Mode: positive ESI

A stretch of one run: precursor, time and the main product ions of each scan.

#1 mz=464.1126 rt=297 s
253.0736:109 252.0955:106 252.0723:999 234.0600:81 206.0691:50 192.0520:182 188.0545:104 162.0872:48 162.0765:187 136.0612:118

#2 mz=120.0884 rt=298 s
118.0854:289 109.0669:40 104.0558:90 103.0536:999 102.0467:63 94.0675:37 93.0665:77 91.0536:207 80.0498:34 77.0434:36

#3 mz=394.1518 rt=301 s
331.0890:352 265.0801:418 249.0579:309 248.0555:585 219.0778:283 203.0791:541 176.0692:538 175.0426:999 130.0510:370 84.0444:316

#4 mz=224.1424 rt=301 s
222.1209:274 166.0601:247 165.0576:999 121.0651:845 121.0298:247 95.0495:267 93.0703:635 92.0582:317 91.0610:391 91.0540:872

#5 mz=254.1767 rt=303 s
212.1334:185 196.1138:303 195.1082:999 194.1344:168 194.1265:152 193.0873:468 149.0095:112 125.0692:214 121.0767:119 107.0500:178

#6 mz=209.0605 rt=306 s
192.0985:478 175.0846:478 164.0717:512 150.0616:299 149.0604:982 129.1021:290 107.0514:999 100.0373:324 90.0811:265 79.0612:299

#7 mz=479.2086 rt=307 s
418.2403:74 417.2064:162 417.1794:999 288.1335:140 271.1082:80 158.0617:130 157.0514:65 156.0592:89 138.0579:92 130.0666:77

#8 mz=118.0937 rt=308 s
115.9788:419 115.0541:870 114.0400:999 113.9615:774 108.1097:935 104.8667:226 74.9099:451

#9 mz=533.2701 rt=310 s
516.2282:240 515.2230:999 497.2197:235 497.2103:220 369.1551:411 258.1233:270 241.0973:277 240.1134:213 212.1066:255 211.0839:438

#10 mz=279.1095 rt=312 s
219.0575:256 194.9954:138 177.9896:172 176.9981:125 176.9854:618 153.9538:207 149.0234:999 136.9516:131 136.0584:174 121.0370:130

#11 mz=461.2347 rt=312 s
461.2399:339 418.2125:115 417.2107:999 317.1500:356 271.1468:183 252.0738:173 244.1247:89 214.1437:211 213.1400:858 187.1247:331

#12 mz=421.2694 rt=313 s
405.1871:837 374.7334:999 360.6907:500 339.2322:712 339.2041:487 334.7066:749 274.0662:549 248.1221:587 149.0208:962 136.0583:649

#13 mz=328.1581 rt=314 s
311.1337:116 310.1275:999 292.1167:896 282.1353:146 264.1237:608 178.0871:180 166.0854:301 132.0795:148 120.0807:234 91.0530:168

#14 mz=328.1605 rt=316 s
311.1334:240 310.1296:999 292.1169:712 264.1250:494 178.0892:196 166.0856:295 132.0801:147 120.0808:251 103.0536:140 91.0534:136

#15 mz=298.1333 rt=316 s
296.1440:66 236.0916:110 217.0601:68 167.0986:72 167.0553:91 166.0721:999 153.0415:191 140.0716:68 136.0587:106 124.0799:72

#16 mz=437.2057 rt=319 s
419.1601:347 216.0880:96 204.0884:611 186.0745:132 169.0712:163 168.0657:595 138.0544:999 126.0546:235 96.0445:251 84.0453:109

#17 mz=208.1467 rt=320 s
189.0378:245 165.0352:440 159.0993:271 155.0664:229 155.0454:229 149.0591:999 148.0394:237 145.0909:229 139.0480:237 105.0863:296

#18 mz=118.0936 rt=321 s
113.9615:833 102.0531:866 91.0528:999 88.9312:799 71.0330:566

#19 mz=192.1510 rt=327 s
135.0436:517 134.0683:90 133.0644:999 118.0404:90 107.0489:189 106.0721:107 105.0808:103 105.0700:756 90.0448:61 89.0446:52

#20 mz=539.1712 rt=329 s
521.1364:455 521.1176:634 493.1317:957 479.1148:598 433.0997:550 415.0979:999 369.0959:574 307.1078:371 242.0681:467 180.0648:491

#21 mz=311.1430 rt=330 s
248.0928:485 182.0819:640 165.0545:999 136.0781:405 130.0448:204 123.0441:524 120.0795:200 119.0512:179 91.0566:200 84.0448:454

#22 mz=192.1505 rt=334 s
135.0451:311 134.0786:51 134.0695:94 133.0647:787 107.0485:145 105.0704:999 103.0539:205 89.0411:63 79.0559:106 77.0354:56

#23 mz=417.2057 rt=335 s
417.2108:753 399.1700:985 338.9420:521 288.1350:999 252.0833:724 228.1596:521 202.0980:753 157.0718:550 157.0630:608 130.0659:782

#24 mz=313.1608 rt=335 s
249.1256:227 236.1244:227 178.0778:260 172.0884:324 170.0815:305 126.0535:720 121.1036:227 116.0694:720 98.0603:999 91.0513:221

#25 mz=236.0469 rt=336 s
193.0869:510 177.0508:531 160.0786:426 158.0585:517 147.0632:510 146.0550:531 144.0714:531 135.9454:426 130.0657:999 84.0415:524

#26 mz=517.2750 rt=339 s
251.1214:108 250.1196:999 233.1105:34 233.0919:64 232.1089:226 187.0876:45 121.0758:272 84.0445:32

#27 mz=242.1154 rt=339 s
225.1451:749 207.1134:999 206.1012:666 203.0796:666 194.0973:666 171.0537:687 159.9639:853 154.0596:666 120.0816:729 103.0367:791

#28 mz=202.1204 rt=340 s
177.0069:432 148.9890:382 135.0837:444 132.9906:382 110.0716:432 104.0493:530 98.0226:938 88.9254:395 86.0589:382 84.9602:999

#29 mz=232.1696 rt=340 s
173.0806:288 144.1004:66 86.0333:51 85.0285:999

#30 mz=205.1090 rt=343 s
188.0867:256 187.1025:244 187.0875:999 159.0916:220 149.0583:252 143.0934:148 134.9681:144 121.0767:184 118.0670:228 94.0652:184

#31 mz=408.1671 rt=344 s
390.1434:482 279.0976:390 262.0731:999 261.0864:413 244.0587:568 217.0949:530 200.0677:289 158.0595:384 120.0449:457 84.0441:298

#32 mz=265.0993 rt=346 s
204.0866:183 203.0820:775 181.0961:164 175.0884:999 161.0715:162 130.0516:311 121.0643:671 121.0524:191 106.0665:244 84.0438:239

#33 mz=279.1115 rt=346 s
279.1142:263 238.0476:296 219.0584:397 194.9949:556 183.0363:226 179.0005:348 176.9804:501 153.9573:235 150.0255:244 149.0248:999

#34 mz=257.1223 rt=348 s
232.1074:658 205.1047:177 197.0933:201 187.0823:266 167.0849:271 144.0491:159 121.0764:999 106.0653:247 84.0443:201 77.0402:243

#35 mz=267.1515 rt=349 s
251.1122:69 250.1076:284 221.1299:169 138.0906:150 130.0491:226 122.0687:151 121.0646:999 103.0541:145 91.0538:87 84.0443:135

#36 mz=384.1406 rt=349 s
253.0760:91 252.1048:45 252.0728:999 234.0640:62 206.0666:32 192.0523:175 188.0565:132 162.0771:269 148.0607:82 136.0626:122

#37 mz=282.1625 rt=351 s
233.1099:200 232.1086:519 220.0597:238 137.0809:202 136.0765:286 130.0515:188 121.0755:999 120.0431:304 109.0648:376 106.0634:202

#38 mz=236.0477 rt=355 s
194.9984:589 192.1104:624 177.0640:571 176.9886:749 174.0907:714 163.0647:660 148.1114:731 143.0513:571 138.0516:553 106.9915:999

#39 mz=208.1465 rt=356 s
169.9683:219 150.1028:219 149.0595:999 147.0817:227 124.0765:244 115.0558:219 107.0496:406 104.0532:487 88.0528:260 80.9921:268

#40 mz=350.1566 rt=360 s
332.1234:266 221.0882:165 205.0737:326 204.0651:999 203.0821:403 175.0858:218 159.0685:177 158.0599:457 130.0649:310 103.0542:179

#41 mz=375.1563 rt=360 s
356.1609:105 246.0894:146 230.0555:107 230.0475:105 229.0607:999 155.0591:119 130.0776:127 130.0626:163 130.0486:171 84.0438:176

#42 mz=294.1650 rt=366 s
278.1170:213 276.1388:999 231.1113:361 166.0843:411 164.0713:184 141.0673:195 130.0438:202 120.0802:711 103.0538:238 84.0475:556

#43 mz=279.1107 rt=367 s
279.1079:262 263.1084:188 220.0610:196 219.0572:543 202.9986:358 194.9922:172 176.9824:999 165.9913:188 149.0226:570 135.9431:215

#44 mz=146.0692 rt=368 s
144.0806:640 143.0724:206 119.0677:105 118.0653:999 117.0699:202 117.0563:338 115.0508:132 91.0546:435 90.0412:133 89.0377:185

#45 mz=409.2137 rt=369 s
206.1010:55 205.0977:521 189.0746:113 188.0709:999 170.0599:56 159.0909:60 147.0632:38 146.0598:406 144.0802:96 118.0660:59

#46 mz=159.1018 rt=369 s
143.0677:78 142.0659:391 133.0870:109 132.0813:999 130.0669:513 117.0616:252 115.0531:417 103.0554:122 90.0431:123 89.0365:159

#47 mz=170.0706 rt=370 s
143.0659:150 142.0660:367 141.0753:140 134.0626:129 116.0497:135 115.0771:140 115.0550:999 114.0710:171 89.0511:140 89.0366:109

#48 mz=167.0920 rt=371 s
152.0596:110 136.0560:120 135.0549:999 122.0585:165 122.0555:120 118.0304:90 108.0724:126 107.0474:114 106.0639:88 90.0330:114

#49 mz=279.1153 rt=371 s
234.1010:241 219.0522:374 194.9927:337 177.1051:261 176.9823:397 153.9569:524 149.0230:999 135.0907:239 122.0591:302 83.0592:230

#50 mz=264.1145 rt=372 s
246.1095:407 246.0923:583 206.0742:546 205.0923:426 170.0645:564 159.0989:500 146.0543:555 135.0558:999 103.0546:444 84.9583:509

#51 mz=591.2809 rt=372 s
298.0968:167 297.1290:184 296.1246:999 278.1128:67 264.0965:68 233.0951:112 167.0820:177 151.0615:86 150.0559:93 136.0624:75

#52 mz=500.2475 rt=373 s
296.1612:138 296.1266:999 233.0918:165 219.0790:161 205.0981:123 167.0808:150 150.0529:185 146.0637:123 135.0547:124 84.0424:103

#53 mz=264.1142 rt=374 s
264.1125:320 262.1201:999 245.0886:551 207.0792:368 205.0879:368 203.0708:480 175.0856:631 171.0938:448 135.9472:471 115.0738:304

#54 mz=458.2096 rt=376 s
441.1680:671 440.1679:835 422.1505:999 374.1466:624 374.1150:523 350.1400:913 277.0809:539 208.0574:523 131.0524:570 110.0571:476

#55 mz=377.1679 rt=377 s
241.0863:525 204.0871:373 203.0992:493 203.0805:411 200.1279:417 175.0866:999 147.0805:297 118.0907:335 92.0490:373 84.0454:892

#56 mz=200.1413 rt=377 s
177.9757:508 164.0357:475 159.9655:999 149.0076:541 131.0979:475 116.9618:590 111.0406:590 109.1148:557 98.0583:868 93.0694:557

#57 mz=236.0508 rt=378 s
193.0334:338 188.9240:398 176.9832:999 164.0416:263 148.0953:255 148.0785:255 148.0170:263 133.0664:398 130.0937:278 124.9997:541

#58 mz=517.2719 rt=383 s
499.2301:57 268.1508:42 268.1345:116 251.1237:142 250.1190:999 233.0920:54 232.1072:247 187.0858:70 122.0772:49 121.0759:592

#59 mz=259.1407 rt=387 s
250.1279:306 233.0971:464 177.9838:288 176.9857:488 174.9868:558 159.9747:411 122.0828:288 121.0761:999 106.0646:300 94.0641:435

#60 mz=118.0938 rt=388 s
105.0377:999
